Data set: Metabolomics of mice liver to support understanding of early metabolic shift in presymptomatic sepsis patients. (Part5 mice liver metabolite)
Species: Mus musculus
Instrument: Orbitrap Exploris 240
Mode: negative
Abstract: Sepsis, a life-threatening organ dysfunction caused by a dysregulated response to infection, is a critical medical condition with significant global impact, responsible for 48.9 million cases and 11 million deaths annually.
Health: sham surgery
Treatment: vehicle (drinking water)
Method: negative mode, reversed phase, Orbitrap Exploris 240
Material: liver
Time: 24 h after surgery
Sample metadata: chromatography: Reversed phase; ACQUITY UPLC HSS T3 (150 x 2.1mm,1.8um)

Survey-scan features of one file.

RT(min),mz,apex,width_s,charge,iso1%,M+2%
0.87,116.929,2.0e5,11,-,-,-
0.87,123.878,7.4e4,35,-,-,-
0.90,145.941,5.1e4,76,-,-,-
0.91,197.890,5.8e4,7,-,-,-
0.91,153.900,5.5e4,6,-,-,-
0.92,170.871,1.6e5,8,-,-,-
0.92,126.881,1.6e5,7,-,-,-
0.92,128.878,1.3e5,6,-,-,-
0.92,231.871,8.7e4,60,-,-,-
0.92,257.914,8.4e4,58,-,-,-
0.92,187.861,8.0e4,6,-,-,-
0.92,246.965,5.4e4,7,-,-,-
0.92,159.894,4.8e4,40,-,-,-
0.92,248.887,4.6e4,6,-,-,-
0.92,193.877,4.5e4,8,-,-,-
0.92,275.880,4.5e4,45,-,-,-
0.92,185.884,4.1e4,46,1,23,28
0.92,92.920,3.9e4,7,-,-,-
0.92,163.929,3.2e4,6,-,-,-
0.94,219.845,1.6e5,39,-,-,-
0.94,185.845,4.5e4,6,-,-,-
0.94,215.926,4.4e4,6,-,-,-
0.95,164.836,7.0e4,7,-,-,-
0.95,183.848,6.3e4,6,-,-,-
0.95,255.822,5.4e4,35,-,-,-
0.95,189.858,5.1e4,6,-,-,-
0.95,238.858,3.5e4,6,-,-,-
0.96,221.842,1.3e5,41,-,-,-
0.98,161.850,1.7e5,31,-,-,-
0.98,163.847,1.5e5,34,-,-,-
0.98,219.863,1.5e5,36,-,-,-
0.98,123.902,1.5e5,10,-,-,-
0.98,209.834,1.4e5,25,-,-,-
0.98,129.867,1.2e5,37,-,-,-
0.98,238.875,1.1e5,27,-,-,-
0.98,213.873,9.0e4,36,-,-,-
0.98,148.879,8.5e4,27,-,-,-
0.98,143.884,8.5e4,36,-,-,-
0.98,293.885,7.0e4,27,-,-,-
0.98,197.808,6.8e4,25,-,-,-
0.98,165.844,5.9e4,28,-,-,-
0.98,195.811,5.8e4,20,-,-,-
0.98,228.846,5.3e4,32,-,-,-
0.98,242.887,5.0e4,34,-,-,-
0.98,240.872,4.6e4,25,-,-,-
0.98,283.856,4.5e4,19,-,-,-
0.98,199.805,4.3e4,5,-,-,-
0.98,230.843,3.6e4,22,-,-,-
0.98,171.879,3.5e4,36,-,-,-
1.00,157.863,4.1e4,22,-,-,-
1.00,159.860,3.4e4,22,-,-,-
1.01,131.984,1.7e5,4,1,13,-
1.01,386.939,1.6e5,2,-,-,-
1.01,294.880,1.4e5,4,-,-,-
1.01,418.892,1.3e5,3,-,-,-
1.01,275.906,1.2e5,4,-,-,-
1.01,289.949,1.1e5,3,-,-,-
1.01,434.867,1.1e5,3,-,-,-
1.01,320.886,1.1e5,4,-,-,-
1.01,116.986,7.9e4,2,-,-,-
1.01,178.949,6.7e4,3,-,-,-
1.01,296.877,6.3e4,4,-,-,-
1.01,102.989,6.3e4,3,-,-,-
1.01,388.937,6.2e4,4,-,-,-
1.01,262.930,6.1e4,2,-,-,-
1.01,420.889,5.3e4,3,-,-,-
1.01,340.946,5.2e4,3,-,-,-
1.01,312.917,5.0e4,4,-,-,-
1.01,161.926,4.7e4,5,-,-,-
1.01,260.919,4.1e4,4,-,-,-
1.01,278.874,3.9e4,4,-,-,-
1.01,244.964,3.9e4,3,-,-,-
1.01,302.914,3.7e4,3,-,-,-
1.01,405.864,3.4e4,3,-,-,-
1.02,136.872,2.1e5,4,-,-,-
1.02,302.874,2.1e5,3,1,15,-
1.02,134.875,2.0e5,4,-,-,-
1.02,233.931,1.9e5,55,-,-,-
1.02,129.936,1.6e5,5,-,-,-
1.02,312.903,1.1e5,3,-,-,-
1.02,180.862,1.1e5,4,-,-,-
1.02,303.913,9.0e4,14,-,-,-
1.02,178.865,8.7e4,3,-,-,-
1.02,314.900,7.5e4,3,-,-,-
1.02,173.926,7.3e4,6,-,-,-
1.02,144.904,6.3e4,4,-,-,-
1.02,276.876,6.1e4,3,-,-,-
1.02,182.859,6.1e4,4,-,-,-
1.02,154.933,6.0e4,3,-,-,-
1.02,274.879,5.9e4,3,-,-,-
1.02,117.936,5.8e4,5,-,-,-
1.02,115.989,5.7e4,3,-,-,-
1.02,138.869,5.7e4,4,-,-,-
1.02,205.936,5.5e4,40,-,-,-
1.02,85.947,4.9e4,6,-,-,-
1.02,327.877,4.9e4,3,-,-,-
1.02,138.871,4.2e4,3,-,-,-
1.02,188.894,4.2e4,3,-,-,-
1.02,140.868,4.1e4,4,-,-,-
1.02,308.906,3.9e4,3,-,-,-
1.02,436.866,3.7e4,3,-,-,-
1.02,102.911,3.6e4,3,-,-,-
1.02,100.914,3.4e4,3,-,-,-
1.02,305.821,3.3e4,3,-,-,-
1.04,179.936,2.0e5,53,-,-,-
1.04,172.830,1.9e5,4,-,-,-
1.04,248.904,1.1e5,19,-,-,-
1.04,275.919,7.1e4,29,-,-,-
1.04,220.909,7.0e4,33,-,-,-
1.04,195.907,4.1e4,41,-,-,-
1.04,193.839,3.9e4,4,-,-,-
1.05,103.920,5.1e4,57,-,-,-
1.06,226.966,1.2e5,3,-,-,-
1.08,248.918,1.8e5,2,-,-,-
1.08,258.916,1.1e5,3,-,-,-
1.08,196.895,1.1e5,3,-,-,-
1.08,410.865,7.5e4,3,-,-,-
1.08,326.904,7.3e4,3,-,-,-
1.08,198.945,5.6e4,4,-,-,-
1.10,159.869,2.2e5,4,-,-,-
1.10,176.936,1.5e5,3,-,-,-
1.10,194.946,1.2e5,3,-,-,-
1.10,258.038,5.8e4,3,-,-,-
1.11,140.012,1.6e5,3,-,-,-
1.11,289.033,5.4e4,2,-,-,-
1.12,168.836,2.2e5,2,-,-,-
1.12,216.135,1.1e5,4,-,-,-
1.12,177.845,7.8e4,3,-,-,-
1.13,74.025,2.1e5,3,-,-,-
1.13,179.842,1.3e5,3,-,-,-
1.13,201.071,1.2e5,3,-,-,-
1.13,138.860,9.2e4,9,-,-,-
1.13,203.074,9.0e4,3,-,-,-
1.13,171.006,7.6e4,3,-,-,-
1.13,203.087,6.8e4,3,-,-,-
1.14,147.030,2.2e5,5,-,-,-
1.14,131.046,1.9e5,3,-,-,-
1.14,215.869,1.8e5,4,-,-,-
1.14,176.817,1.6e5,3,-,-,-
1.14,217.866,1.3e5,4,-,-,-
1.14,180.813,1.1e5,4,-,-,-
1.14,88.040,9.8e4,4,-,-,-
1.14,115.004,5.9e4,3,-,-,-
1.14,169.834,3.5e4,4,-,-,-
1.15,269.938,1.5e5,3,-,-,-
1.15,310.941,1.1e5,4,-,-,-
1.15,191.067,1.1e5,3,-,-,-
1.15,209.030,9.2e4,5,-,-,-
1.16,142.944,2.1e5,6,-,-,-
1.16,129.936,1.9e5,7,-,-,-
1.16,177.913,1.9e5,3,-,-,-
1.16,221.903,1.9e5,3,-,-,-
1.16,211.001,9.7e4,2,-,-,-
1.16,87.009,9.6e4,9,-,-,-
1.16,158.931,9.2e4,3,-,-,-
1.16,108.012,8.1e4,3,-,-,-
1.16,176.942,7.7e4,3,-,-,-
1.16,122.976,6.1e4,4,-,-,-
1.16,236.858,6.0e4,3,-,-,-
1.16,179.910,5.9e4,3,-,-,-
1.16,159.947,5.1e4,3,-,-,-
1.16,113.942,4.8e4,6,-,-,-
1.16,203.937,4.3e4,7,-,-,-
1.16,221.926,3.8e4,3,-,-,-
1.16,155.937,3.2e4,5,-,-,-
1.17,168.836,1.7e5,3,-,-,-
1.17,233.971,1.3e5,3,-,-,-
1.17,299.919,1.1e5,5,-,-,-
1.17,274.974,1.1e5,3,-,-,-
1.17,161.057,9.6e4,3,-,-,-
1.17,174.829,7.9e4,3,-,-,-
1.17,85.947,7.2e4,6,-,-,-
1.17,223.900,6.9e4,5,-,-,-
1.17,170.871,5.1e4,6,-,-,-
1.17,201.052,4.8e4,3,-,-,-
1.18,270.935,1.9e5,3,-,-,-
1.18,189.858,1.6e5,3,-,-,-
1.18,289.974,1.2e5,3,-,-,-
1.18,159.030,7.1e4,3,-,-,-
1.18,248.922,5.9e4,2,-,-,-
1.18,274.141,4.0e4,4,-,-,-
1.20,127.051,2.1e5,3,-,-,-
1.20,243.924,2.0e5,2,-,-,-
1.20,207.947,1.5e5,2,-,-,-
1.20,576.076,1.5e5,3,-,-,-
1.20,258.979,1.4e5,3,-,-,-
1.20,244.987,9.3e4,3,-,-,-
1.20,285.990,9.3e4,3,-,-,-
1.20,163.025,8.0e4,4,-,-,-
1.20,141.868,5.2e4,3,-,-,-
1.20,99.009,4.6e4,7,-,-,-
1.20,262.974,3.8e4,3,-,-,-
1.21,131.083,7.5e4,3,-,-,-
1.21,217.976,7.4e4,3,-,-,-
1.21,202.084,5.8e4,3,-,-,-
1.21,182.997,4.7e4,5,-,-,-
1.22,219.062,1.9e5,3,-,-,-
1.22,75.009,1.6e5,4,-,-,-
1.22,189.052,1.0e5,3,-,-,-
1.22,298.115,1.0e5,3,-,-,-
1.22,264.041,5.8e4,3,-,-,-
1.22,221.048,5.2e4,3,-,-,-
1.23,319.984,2.0e5,3,-,-,-
1.23,245.971,1.7e5,3,-,-,-
1.23,102.056,1.7e5,3,-,-,-
1.23,235.942,1.4e5,3,-,-,-
1.23,286.974,1.3e5,3,-,-,-
1.23,143.035,1.1e5,3,-,-,-
1.23,347.018,1.1e5,2,-,-,-
1.23,300.040,1.1e5,3,-,-,-
1.23,275.125,9.2e4,3,-,-,-
1.23,242.052,9.0e4,5,-,-,-
1.23,152.996,8.8e4,2,-,-,-
1.23,131.035,7.5e4,4,-,-,-
1.23,191.037,7.2e4,2,-,-,-
1.23,346.010,6.7e4,3,-,-,-
1.23,273.979,5.7e4,3,-,-,-
1.23,237.939,4.6e4,3,-,-,-
1.23,85.030,4.2e4,5,-,-,-
1.23,291.049,4.1e4,3,-,-,-
1.23,158.939,3.9e4,7,-,-,-
1.23,277.033,3.5e4,3,-,-,-
1.24,162.983,1.3e5,15,-,-,-
1.24,205.083,1.1e5,2,-,-,-
1.24,205.053,7.4e4,3,-,-,-
1.24,135.030,6.9e4,3,-,-,-
1.24,379.021,5.3e4,3,-,-,-
1.24,241.029,4.9e4,3,-,-,-
1.24,228.799,4.5e4,3,-,-,-
1.24,355.090,4.2e4,4,-,-,-
1.24,211.082,3.9e4,2,-,-,-
1.24,297.942,3.9e4,3,-,-,-
1.24,370.026,3.6e4,3,-,-,-
1.24,181.072,3.4e4,4,-,-,-
1.25,339.838,1.4e5,7,1,18,37
1.25,125.873,1.4e5,2,-,-,-
1.25,232.094,1.3e5,4,-,-,-
1.25,118.993,9.5e4,22,-,-,-
1.25,323.979,8.5e4,6,-,-,-
1.25,412.031,5.0e4,5,-,-,-
1.25,275.054,4.7e4,5,-,-,-
1.25,260.136,3.5e4,3,-,-,-
1.26,275.926,2.0e5,3,-,-,-
1.26,139.985,2.0e5,3,-,-,-
1.26,343.892,1.7e5,3,-,-,-
1.26,307.915,1.6e5,3,-,-,-
1.26,313.950,1.6e5,4,-,-,-
1.26,301.926,1.4e5,3,-,-,-
1.26,277.923,1.4e5,2,-,-,-
1.26,255.822,1.1e5,3,-,-,-
1.26,257.819,1.1e5,3,-,-,-
1.26,185.845,9.3e4,3,-,-,-
1.26,187.038,8.9e4,2,-,-,-
1.26,339.110,7.5e4,3,-,-,-
1.26,326.927,4.7e4,3,-,-,-
1.26,387.117,4.6e4,5,-,-,-
1.26,237.883,4.4e4,3,-,-,-
1.26,315.947,4.2e4,7,-,-,-
1.26,239.881,3.9e4,2,-,-,-
1.27,151.061,1.9e5,3,-,-,-
1.27,209.067,1.8e5,3,-,-,-
1.27,277.973,1.5e5,5,-,-,-
1.27,239.949,1.3e5,3,-,-,-
1.27,247.040,9.5e4,3,-,-,-
1.27,295.025,5.8e4,4,-,-,-
1.27,260.089,5.6e4,3,-,-,-
1.27,221.025,4.8e4,3,-,-,-
1.27,267.030,4.5e4,4,-,-,-
1.27,249.020,4.5e4,5,-,-,-
1.27,397.116,4.3e4,4,-,-,-
1.27,197.067,4.1e4,3,-,-,-
1.27,249.978,3.3e4,3,-,-,-
1.28,159.869,1.5e5,4,-,-,-
1.28,194.103,1.5e5,3,-,-,-
1.28,203.067,1.1e5,3,-,-,-
1.28,308.099,1.1e5,3,-,-,-
1.28,162.077,5.1e4,3,-,-,-
1.28,256.050,3.7e4,4,-,-,-
1.29,136.910,9.4e4,3,-,-,-
1.29,297.955,8.5e4,4,-,-,-
1.29,165.844,4.4e4,4,-,-,-
1.31,199.805,2.0e5,3,-,-,-
1.31,333.932,2.0e5,3,-,-,-
1.31,164.039,1.6e5,3,-,-,-
1.31,161.850,1.5e5,4,-,-,-
1.31,163.847,1.4e5,3,-,-,-
1.31,209.834,1.3e5,3,-,-,-
1.31,335.929,1.1e5,3,-,-,-
1.31,205.083,8.3e4,3,-,-,-
1.31,142.999,7.2e4,3,-,-,-
1.31,131.083,5.8e4,5,-,-,-
1.31,174.088,5.8e4,3,-,-,-
1.31,267.908,5.1e4,3,-,-,-
1.31,272.054,4.9e4,7,-,-,-
1.31,256.992,4.4e4,3,-,-,-
1.31,201.802,4.2e4,5,-,-,-
1.31,350.070,3.5e4,3,-,-,-
1.32,275.002,2.2e5,3,-,-,-
1.32,161.009,1.7e5,3,-,-,-
1.32,214.997,1.4e5,4,-,-,-
1.32,277.904,1.4e5,3,-,-,-
1.32,255.822,1.3e5,10,-,-,-
1.32,187.861,1.3e5,11,-,-,-
1.32,244.142,1.1e5,3,-,-,-
1.32,271.915,9.5e4,4,-,-,-
1.32,185.845,8.7e4,11,-,-,-
1.32,293.968,6.7e4,4,-,-,-
1.32,265.015,6.2e4,2,-,-,-
1.32,216.994,6.0e4,3,-,-,-
1.32,296.917,5.3e4,3,-,-,-
1.32,219.009,5.1e4,3,-,-,-
1.32,259.816,4.5e4,10,-,-,-
1.32,196.986,4.3e4,4,-,-,-
1.32,357.104,3.6e4,3,-,-,-
1.32,285.936,3.6e4,3,-,-,-
1.33,247.963,2.0e5,4,-,-,-
1.33,177.041,1.7e5,3,-,-,-
1.33,110.985,1.6e5,2,-,-,-
1.33,149.046,1.5e5,3,-,-,-
1.33,170.833,1.3e5,10,-,-,-
1.33,265.929,8.0e4,3,-,-,-
1.33,213.017,7.3e4,3,-,-,-
1.33,382.921,6.0e4,4,-,-,-
1.33,301.905,4.4e4,3,-,-,-
1.33,263.039,3.5e4,4,-,-,-
1.34,308.971,1.8e5,4,-,-,-
1.34,283.939,1.7e5,5,-,-,-
1.34,344.948,1.7e5,3,-,-,-
1.34,423.963,1.4e5,2,-,-,-
1.34,284.947,1.4e5,3,-,-,-
1.34,313.881,1.2e5,3,-,-,-
1.34,346.944,1.1e5,3,-,-,-
1.34,310.896,9.7e4,3,-,-,-
1.34,175.072,9.7e4,3,-,-,-
1.34,319.000,9.7e4,3,-,-,-
1.34,216.099,9.5e4,3,-,-,-
1.34,495.000,8.9e4,2,-,-,-
1.34,168.836,8.1e4,10,-,-,-
1.34,172.830,7.5e4,10,1,12,-
1.34,266.088,7.2e4,3,-,-,-
1.34,307.892,6.8e4,3,-,-,-
1.34,310.968,6.4e4,4,-,-,-
1.34,387.986,6.2e4,3,-,-,-
1.34,380.924,6.2e4,4,-,-,-
1.34,152.996,6.2e4,3,-,-,-
1.34,312.892,5.9e4,3,-,-,-
1.34,384.073,4.2e4,4,-,-,-
1.34,247.986,3.8e4,3,-,-,-
1.34,299.919,3.5e4,5,-,-,-
1.34,354.976,3.3e4,3,-,-,-
1.35,110.976,1.1e5,3,-,-,-
1.35,254.986,8.9e4,4,-,-,-
1.35,233.078,7.6e4,3,-,-,-
1.35,369.898,7.0e4,3,-,-,-
1.35,230.151,4.4e4,3,-,-,-
1.35,200.881,3.5e4,3,-,-,-
1.36,152.002,1.5e5,3,-,-,-
1.36,368.059,6.6e4,3,-,-,-
1.37,189.957,1.5e5,3,-,-,-
1.37,114.031,1.1e5,3,-,-,-
1.37,225.934,1.1e5,2,-,-,-
1.37,181.925,9.2e4,3,-,-,-
1.37,254.935,5.5e4,3,-,-,-
1.37,191.073,5.2e4,3,-,-,-
1.37,256.933,4.5e4,3,-,-,-
1.37,219.899,4.3e4,3,-,-,-
1.37,227.931,3.8e4,3,-,-,-
1.37,238.911,3.5e4,2,-,-,-
1.37,207.009,3.4e4,3,-,-,-
1.38,300.040,1.4e5,3,-,-,-
1.38,166.029,1.2e5,3,-,-,-
1.38,183.848,1.2e5,12,-,-,-
1.38,235.962,5.1e4,3,-,-,-
1.38,161.004,4.7e4,3,-,-,-
1.39,146.082,2.2e5,3,-,-,-
1.39,189.088,1.9e5,3,-,-,-
1.39,152.120,1.8e5,3,-,-,-
1.39,349.868,7.6e4,10,1,15,19
1.39,273.121,5.3e4,3,-,-,-
1.39,313.952,4.7e4,4,-,-,-
1.39,105.019,4.1e4,3,-,-,-
1.39,246.955,3.8e4,3,-,-,-
1.39,323.981,3.2e4,3,-,-,-
1.41,558.065,1.6e5,3,1,15,-
1.41,170.871,1.6e5,7,-,-,-
1.41,136.910,1.4e5,4,-,-,-
1.41,128.878,1.4e5,5,-,-,-
1.41,180.973,1.2e5,41,-,-,-
1.41,172.868,1.1e5,6,-,-,-
1.41,138.907,4.9e4,4,-,-,-
1.41,210.884,4.5e4,11,-,-,-
1.41,92.920,4.3e4,4,-,-,-
1.41,210.950,4.2e4,12,-,-,-
1.41,182.897,4.0e4,6,-,-,-
1.41,246.110,3.7e4,2,-,-,-
1.41,98.907,3.4e4,8,-,-,-
1.42,261.073,9.8e4,3,-,-,-
1.42,189.858,8.7e4,10,-,-,-
1.42,238.858,7.4e4,9,-,-,-
1.42,240.855,4.7e4,6,-,-,-
